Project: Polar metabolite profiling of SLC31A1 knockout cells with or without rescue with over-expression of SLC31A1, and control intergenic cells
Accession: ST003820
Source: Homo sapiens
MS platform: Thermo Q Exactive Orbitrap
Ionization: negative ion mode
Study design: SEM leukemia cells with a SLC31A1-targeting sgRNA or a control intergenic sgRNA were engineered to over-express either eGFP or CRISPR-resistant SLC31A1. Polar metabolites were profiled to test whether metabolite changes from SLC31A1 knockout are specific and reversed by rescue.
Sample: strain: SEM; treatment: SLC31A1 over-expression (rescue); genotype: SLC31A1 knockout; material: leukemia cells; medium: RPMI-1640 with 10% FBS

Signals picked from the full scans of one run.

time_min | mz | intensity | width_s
7.90 | 295.885 | 3.9e5 | 18
7.90 | 170.997 | 3.7e5 | 8
7.90 | 185.969 | 3.7e5 | 24
7.90 | 206.031 | 3.3e5 | 24
7.93 | 792.937 | 2.2e6 | 24
7.93 | 172.958 | 1.9e6 | 81
7.93 | 292.072 | 6.1e5 | 8
7.93 | 154.947 | 5.8e5 | 42
7.93 | 403.061 | 4.7e5 | 14
7.93 | 96.985 | 4.1e5 | 67
7.93 | 305.052 | 3.2e5 | 15
7.93 | 299.966 | 3.1e5 | 12
7.95 | 196.029 | 9.6e5 | 27
7.95 | 186.041 | 3.6e5 | 18
7.98 | 791.942 | 3.5e6 | 24
7.98 | 458.903 | 3.1e6 | 24
7.98 | 95.980 | 2.0e6 | 64
7.98 | 426.955 | 1.1e6 | 24
7.98 | 289.961 | 8.4e5 | 24
7.98 | 122.025 | 6.1e5 | 38
7.98 | 220.046 | 4.1e5 | 12
7.98 | 297.883 | 3.6e5 | 11
7.98 | 379.979 | 3.4e5 | 29
7.98 | 199.991 | 3.3e5 | 37
7.98 | 165.019 | 3.3e5 | 38
7.98 | 87.885 | 3.2e5 | 22
8.01 | 277.944 | 1.1e6 | 25
8.01 | 151.997 | 4.8e5 | 27
8.03 | 245.971 | 3.4e5 | 24
8.03 | 116.929 | 3.1e6 | 70
8.03 | 272.883 | 2.8e6 | 18
8.03 | 195.906 | 1.6e6 | 21
8.03 | 192.051 | 1.3e6 | 26
8.03 | 273.883 | 6.5e5 | 16
8.03 | 162.041 | 5.9e5 | 40
8.03 | 192.911 | 4.6e5 | 24
8.03 | 217.035 | 4.0e5 | 18
8.03 | 153.990 | 3.8e5 | 18
8.03 | 322.083 | 3.7e5 | 9
8.03 | 197.977 | 3.6e5 | 14
8.03 | 131.018 | 3.4e5 | 19
8.03 | 555.998 | 3.4e5 | 24
8.06 | 253.093 | 4.3e5 | 17
8.06 | 196.903 | 3.5e5 | 22
8.08 | 323.079 | 1.3e6 | 10
8.08 | 263.999 | 3.2e5 | 21
8.09 | 160.025 | 1.8e6 | 38
8.09 | 287.052 | 1.8e6 | 20
8.09 | 403.556 | 1.0e6 | 12
8.09 | 201.041 | 8.1e5 | 24
8.09 | 460.961 | 8.0e5 | 26
8.09 | 316.981 | 5.3e5 | 11
8.09 | 330.903 | 4.2e5 | 24
8.11 | 88.004 | 2.2e6 | 26
8.11 | 496.887 | 1.1e6 | 30
8.11 | 111.020 | 9.7e5 | 24
8.11 | 808.120 | 7.7e5 | 16
8.11 | 492.897 | 6.2e5 | 31
8.11 | 185.987 | 5.7e5 | 40
8.11 | 314.966 | 4.0e5 | 10
8.11 | 127.999 | 4.0e5 | 34
8.11 | 127.004 | 3.6e5 | 16
8.14 | 102.056 | 6.0e5 | 21
8.14 | 229.959 | 5.7e5 | 18
8.14 | 402.992 | 5.1e5 | 13
8.14 | 198.954 | 4.9e5 | 35
8.17 | 351.074 | 1.3e6 | 8
8.17 | 187.025 | 5.1e5 | 21
8.17 | 336.075 | 4.6e5 | 11
8.17 | 350.078 | 3.4e5 | 6
8.19 | 495.893 | 2.8e6 | 32
8.19 | 154.015 | 1.7e6 | 40
8.19 | 344.976 | 9.6e5 | 12
8.19 | 362.054 | 8.6e5 | 12
8.19 | 362.986 | 4.0e5 | 10
8.19 | 98.025 | 3.5e5 | 42
8.19 | 266.002 | 3.4e5 | 10
8.22 | 329.902 | 2.4e6 | 34
8.22 | 394.081 | 4.3e5 | 11
8.25 | 204.051 | 1.2e6 | 37
8.25 | 222.062 | 1.2e6 | 10
8.25 | 266.999 | 1.1e6 | 16
8.25 | 305.025 | 8.3e5 | 13
8.25 | 236.988 | 7.8e5 | 21
8.25 | 333.028 | 6.0e5 | 15
8.27 | 272.022 | 1.1e6 | 16
8.27 | 349.014 | 1.1e6 | 12
8.27 | 76.970 | 3.2e6 | 29
8.27 | 96.978 | 1.3e6 | 13
8.27 | 593.961 | 9.9e5 | 16
8.27 | 394.987 | 9.7e5 | 14
8.27 | 328.014 | 5.9e5 | 11
8.27 | 164.039 | 5.9e5 | 10
8.27 | 110.025 | 4.2e5 | 30
8.27 | 189.021 | 4.0e5 | 14
8.29 | 332.043 | 1.4e6 | 19
8.30 | 304.036 | 2.0e6 | 14
8.30 | 245.947 | 6.6e5 | 14
8.30 | 319.029 | 5.7e5 | 18
8.30 | 170.053 | 4.3e5 | 10
8.30 | 343.060 | 4.3e5 | 7
8.30 | 261.042 | 4.1e5 | 11
8.30 | 316.981 | 4.0e5 | 14
8.30 | 275.022 | 3.7e5 | 16
8.30 | 307.066 | 3.4e5 | 5
8.30 | 331.047 | 3.4e5 | 18
8.32 | 391.970 | 1.1e6 | 12
8.33 | 372.074 | 1.3e6 | 9
8.33 | 170.939 | 9.4e5 | 14
8.33 | 148.994 | 4.5e5 | 8
8.33 | 135.018 | 4.5e5 | 13
8.33 | 404.951 | 4.2e5 | 12
8.33 | 293.032 | 4.0e5 | 11
8.33 | 335.022 | 3.6e5 | 14
8.35 | 365.084 | 1.8e6 | 11
8.35 | 411.097 | 3.2e5 | 5
8.35 | 262.950 | 2.1e6 | 14
8.35 | 323.043 | 1.7e6 | 14
8.35 | 232.940 | 1.7e6 | 13
8.35 | 344.079 | 1.3e6 | 8
8.35 | 300.977 | 9.5e5 | 8
8.35 | 181.072 | 8.6e5 | 13
8.35 | 123.902 | 8.3e5 | 10
8.35 | 109.041 | 7.4e5 | 14
8.35 | 335.073 | 6.7e5 | 7
8.35 | 322.047 | 5.6e5 | 10
8.35 | 153.031 | 4.5e5 | 30
8.35 | 374.089 | 4.2e5 | 5
8.35 | 353.090 | 3.3e5 | 11
8.37 | 375.086 | 1.5e6 | 6
8.38 | 363.975 | 1.0e6 | 10
8.38 | 167.021 | 1.0e6 | 13
8.38 | 157.062 | 8.6e5 | 11
8.38 | 117.019 | 7.0e5 | 32
8.38 | 135.024 | 5.9e5 | 6
8.38 | 279.041 | 4.3e5 | 5
8.38 | 367.100 | 3.9e5 | 11
8.38 | 344.968 | 3.6e5 | 6
8.38 | 125.900 | 3.3e5 | 10
8.41 | 172.955 | 7.1e5 | 13
8.41 | 274.038 | 4.5e5 | 6
8.41 | 664.118 | 3.9e5 | 14
8.43 | 75.009 | 3.5e6 | 6
8.43 | 211.001 | 1.3e6 | 13
8.43 | 323.060 | 6.8e5 | 9
8.43 | 178.844 | 5.9e5 | 10
8.43 | 303.052 | 5.4e5 | 17
8.43 | 291.034 | 4.7e5 | 7
8.43 | 148.994 | 4.5e5 | 10
8.43 | 184.955 | 4.0e5 | 6
8.43 | 381.990 | 3.1e5 | 5
8.45 | 338.078 | 2.6e6 | 9
8.45 | 234.955 | 8.2e5 | 8
8.45 | 264.966 | 3.1e5 | 9
8.46 | 279.069 | 2.4e6 | 6
8.46 | 396.971 | 2.0e6 | 8
8.46 | 304.048 | 2.0e6 | 16
8.46 | 343.034 | 9.2e5 | 9
8.46 | 349.039 | 8.6e5 | 23
8.46 | 157.012 | 7.8e5 | 8
8.46 | 371.029 | 7.2e5 | 4
8.46 | 278.072 | 6.1e5 | 6
8.46 | 180.842 | 5.1e5 | 11
8.46 | 398.967 | 3.8e5 | 5
8.49 | 313.024 | 3.3e6 | 8
8.49 | 147.030 | 2.3e6 | 11
8.49 | 293.049 | 1.6e6 | 6
8.49 | 339.063 | 1.1e6 | 12
8.49 | 135.071 | 9.4e5 | 11
8.49 | 351.055 | 9.1e5 | 10
8.49 | 101.005 | 6.9e5 | 10
8.49 | 185.969 | 6.7e5 | 8
8.49 | 229.959 | 5.4e5 | 11
8.49 | 135.041 | 5.0e5 | 8
8.49 | 452.091 | 4.6e5 | 5
8.49 | 309.044 | 4.6e5 | 11
8.49 | 220.983 | 4.4e5 | 8
8.49 | 222.999 | 3.9e5 | 6
8.49 | 295.013 | 3.9e5 | 7
8.49 | 101.004 | 3.8e5 | 10
8.51 | 341.018 | 2.3e6 | 12
8.51 | 391.001 | 3.9e5 | 6
8.51 | 197.808 | 2.4e6 | 16
8.51 | 117.019 | 2.2e6 | 10
8.51 | 195.811 | 2.0e6 | 11
8.51 | 244.027 | 1.8e6 | 15
8.51 | 321.044 | 1.6e6 | 10
8.51 | 199.805 | 1.4e6 | 16
8.51 | 192.988 | 1.4e6 | 10
8.51 | 279.074 | 1.1e6 | 11
8.51 | 322.002 | 9.1e5 | 6
8.51 | 329.073 | 9.0e5 | 11
8.51 | 163.018 | 8.7e5 | 6
8.51 | 71.014 | 8.7e5 | 19
8.51 | 322.994 | 7.0e5 | 9
8.51 | 318.987 | 5.0e5 | 10
8.51 | 279.175 | 4.1e5 | 10
8.51 | 530.867 | 3.4e5 | 4
8.51 | 593.941 | 3.3e5 | 6
8.54 | 135.034 | 3.5e6 | 11
8.54 | 104.007 | 1.6e6 | 13
8.54 | 183.013 | 4.1e5 | 6
8.57 | 161.026 | 1.8e6 | 19
8.57 | 307.066 | 1.6e6 | 11
8.57 | 138.890 | 1.4e6 | 10
8.57 | 423.076 | 1.0e6 | 11
8.57 | 451.071 | 5.5e5 | 11
8.57 | 453.087 | 5.4e5 | 10
8.57 | 422.080 | 5.3e5 | 8
8.57 | 242.067 | 4.5e5 | 8
8.57 | 394.009 | 4.1e5 | 10
8.57 | 307.194 | 4.1e5 | 5
8.58 | 369.013 | 7.0e5 | 13
8.59 | 295.048 | 3.6e6 | 4
8.59 | 323.043 | 2.8e6 | 7
8.59 | 203.037 | 2.6e6 | 10
8.59 | 383.027 | 2.2e6 | 6
8.59 | 327.057 | 1.9e6 | 11
8.59 | 262.062 | 1.5e6 | 6
8.59 | 382.031 | 1.4e6 | 6
8.59 | 380.986 | 1.3e6 | 24
8.59 | 291.053 | 1.2e6 | 7
8.59 | 294.052 | 1.1e6 | 4
8.59 | 295.886 | 9.3e5 | 6
8.59 | 325.059 | 8.3e5 | 5
8.59 | 413.038 | 7.6e5 | 4
8.59 | 232.051 | 7.0e5 | 5
8.59 | 298.886 | 6.7e5 | 13
8.59 | 335.979 | 6.4e5 | 4
8.59 | 299.062 | 6.4e5 | 4
8.59 | 243.030 | 5.8e5 | 8
8.59 | 461.005 | 5.4e5 | 3
8.59 | 357.031 | 4.9e5 | 3
8.59 | 322.047 | 4.6e5 | 10
8.59 | 293.069 | 4.1e5 | 6
8.59 | 297.884 | 4.0e5 | 8
8.59 | 347.043 | 4.0e5 | 3
8.59 | 290.033 | 3.3e5 | 3
8.62 | 566.983 | 2.8e6 | 3
8.62 | 538.988 | 2.4e6 | 4
8.62 | 530.867 | 2.0e6 | 3
8.62 | 277.944 | 1.7e6 | 6
8.62 | 193.008 | 1.2e6 | 65
8.62 | 122.025 | 7.9e5 | 16
8.62 | 246.030 | 7.6e5 | 5
8.62 | 148.994 | 7.2e5 | 8
8.64 | 275.014 | 2.9e6 | 5
8.64 | 248.046 | 2.7e6 | 4
8.64 | 411.022 | 1.3e6 | 7
8.65 | 247.027 | 2.6e6 | 3
8.65 | 275.022 | 2.4e6 | 6
8.65 | 395.179 | 1.5e6 | 5
8.65 | 586.993 | 1.4e6 | 5
8.65 | 332.031 | 1.2e6 | 5
8.65 | 364.070 | 9.8e5 | 5
8.65 | 364.042 | 8.0e5 | 4
8.65 | 261.043 | 7.9e5 | 8
8.65 | 322.083 | 7.0e5 | 10
8.65 | 410.026 | 6.9e5 | 7
8.65 | 381.011 | 6.6e5 | 6
8.65 | 262.038 | 6.6e5 | 6
8.65 | 274.026 | 5.7e5 | 5
8.65 | 394.908 | 5.6e5 | 5
8.65 | 384.030 | 5.5e5 | 5
8.65 | 293.032 | 5.5e5 | 8
8.65 | 317.032 | 5.4e5 | 6
8.65 | 296.886 | 4.4e5 | 11
8.65 | 231.032 | 4.3e5 | 5
8.65 | 321.028 | 4.1e5 | 5
8.66 | 334.059 | 2.7e6 | 7
8.66 | 361.058 | 1.0e6 | 6
8.66 | 333.063 | 8.1e5 | 7
8.66 | 277.057 | 4.5e5 | 16
8.66 | 285.046 | 3.4e5 | 5
8.67 | 351.074 | 3.4e6 | 8
8.67 | 266.002 | 3.2e6 | 7
8.67 | 323.079 | 2.6e6 | 8
8.67 | 235.992 | 2.5e6 | 8
8.67 | 141.031 | 2.4e6 | 5
8.67 | 179.056 | 2.3e6 | 6
8.67 | 253.056 | 1.7e6 | 13
8.67 | 268.018 | 1.5e6 | 5
8.67 | 315.985 | 1.2e6 | 5
8.67 | 546.959 | 1.1e6 | 7
8.67 | 313.969 | 1.1e6 | 7
8.67 | 326.881 | 1.1e6 | 10
8.67 | 283.987 | 1.0e6 | 7
8.67 | 378.971 | 9.2e5 | 8
8.67 | 235.046 | 9.1e5 | 10
8.67 | 323.882 | 8.8e5 | 7
8.67 | 262.057 | 8.7e5 | 5
8.67 | 322.881 | 8.5e5 | 10
8.67 | 240.003 | 8.4e5 | 5
8.67 | 350.078 | 8.3e5 | 8
8.67 | 324.881 | 8.0e5 | 8
8.67 | 229.035 | 7.9e5 | 5
8.67 | 202.055 | 7.8e5 | 6
8.67 | 268.801 | 7.8e5 | 5
8.67 | 346.992 | 7.6e5 | 6
8.67 | 112.999 | 7.6e5 | 11
8.67 | 232.046 | 6.9e5 | 10
8.67 | 202.036 | 6.6e5 | 14
8.67 | 329.923 | 6.6e5 | 14
8.67 | 303.036 | 6.3e5 | 16
8.67 | 241.001 | 5.8e5 | 7
8.67 | 318.987 | 5.8e5 | 6
8.67 | 325.881 | 5.8e5 | 5
8.67 | 317.994 | 5.6e5 | 16
8.67 | 267.998 | 5.5e5 | 8
8.67 | 358.972 | 5.3e5 | 6
8.67 | 353.090 | 5.1e5 | 11
8.67 | 360.988 | 4.8e5 | 6
8.67 | 328.884 | 4.7e5 | 3
8.67 | 299.966 | 4.7e5 | 5
8.67 | 455.048 | 4.5e5 | 5
8.67 | 420.956 | 4.4e5 | 3
8.67 | 287.953 | 4.3e5 | 8
8.67 | 284.775 | 4.2e5 | 5
8.67 | 438.967 | 4.2e5 | 5
8.67 | 283.011 | 4.1e5 | 10
8.67 | 294.885 | 3.8e5 | 6
8.67 | 380.016 | 3.8e5 | 6
8.67 | 318.978 | 3.6e5 | 6
8.67 | 350.054 | 3.5e5 | 8
8.67 | 311.006 | 3.4e5 | 11
8.67 | 387.988 | 3.2e5 | 5
8.67 | 345.996 | 3.2e5 | 3
8.67 | 293.052 | 3.2e5 | 5
8.67 | 279.041 | 3.1e5 | 3
8.67 | 249.992 | 3.1e5 | 3
8.69 | 343.980 | 1.2e6 | 6
8.69 | 332.916 | 1.0e6 | 15
8.69 | 293.013 | 8.0e5 | 8
8.69 | 388.984 | 4.3e5 | 8
8.69 | 275.935 | 3.6e5 | 8
8.69 | 466.961 | 3.2e5 | 6
8.70 | 314.966 | 3.7e6 | 8
8.70 | 294.010 | 3.6e6 | 8
8.70 | 290.088 | 3.4e6 | 10
8.70 | 153.869 | 2.9e6 | 19
8.70 | 189.021 | 2.6e6 | 11
8.70 | 283.030 | 2.3e6 | 13
8.70 | 330.919 | 2.3e6 | 14
8.70 | 193.035 | 2.2e6 | 10
8.70 | 283.959 | 2.1e6 | 8
8.70 | 134.865 | 2.1e6 | 27
8.70 | 326.065 | 1.9e6 | 8
8.70 | 285.956 | 1.9e6 | 7
8.70 | 185.987 | 1.7e6 | 16
8.70 | 321.047 | 1.6e6 | 16
8.70 | 235.057 | 1.6e6 | 6
8.70 | 217.083 | 1.5e6 | 13
8.70 | 403.093 | 1.4e6 | 15
8.70 | 336.899 | 1.4e6 | 12
8.70 | 192.051 | 1.3e6 | 14
8.70 | 100.041 | 1.2e6 | 11
8.70 | 189.052 | 1.1e6 | 11
8.70 | 166.018 | 1.0e6 | 10
8.70 | 276.932 | 1.0e6 | 13
8.70 | 159.011 | 1.0e6 | 14
8.70 | 561.970 | 9.6e5 | 10
8.70 | 371.987 | 9.4e5 | 8
8.70 | 195.906 | 9.4e5 | 14
8.70 | 222.062 | 8.6e5 | 7
8.70 | 247.994 | 8.2e5 | 7
8.70 | 217.048 | 8.1e5 | 6
8.70 | 272.883 | 7.9e5 | 10
8.70 | 184.986 | 7.1e5 | 8
8.70 | 253.942 | 6.7e5 | 10
8.70 | 222.991 | 5.9e5 | 5
8.70 | 187.072 | 5.8e5 | 10
8.70 | 154.869 | 5.7e5 | 10
8.70 | 219.051 | 5.7e5 | 8
8.70 | 422.954 | 5.3e5 | 6
8.70 | 282.033 | 5.0e5 | 13
8.70 | 140.035 | 4.7e5 | 6
8.70 | 317.981 | 4.6e5 | 6
8.70 | 251.041 | 4.4e5 | 3
8.70 | 126.020 | 4.3e5 | 6
8.70 | 280.995 | 4.3e5 | 6
8.70 | 259.046 | 3.6e5 | 14
8.70 | 270.798 | 3.5e5 | 8
8.70 | 291.084 | 3.5e5 | 6
8.72 | 258.921 | 1.9e6 | 13
8.72 | 128.892 | 2.5e6 | 13
8.72 | 154.947 | 1.0e6 | 13
8.72 | 331.919 | 8.7e5 | 14
8.72 | 219.062 | 7.7e5 | 11
8.72 | 194.059 | 5.3e5 | 6
8.72 | 378.085 | 3.9e5 | 6
8.74 | 394.939 | 3.8e6 | 3
8.74 | 394.945 | 3.1e6 | 5
8.74 | 586.993 | 2.4e6 | 3
8.74 | 362.042 | 1.3e6 | 13
8.74 | 332.031 | 7.6e5 | 3
8.74 | 343.967 | 4.0e5 | 5
8.74 | 372.958 | 3.8e5 | 6
8.74 | 417.951 | 3.4e5 | 5
8.75 | 130.889 | 2.9e6 | 11
8.75 | 197.958 | 1.7e6 | 13
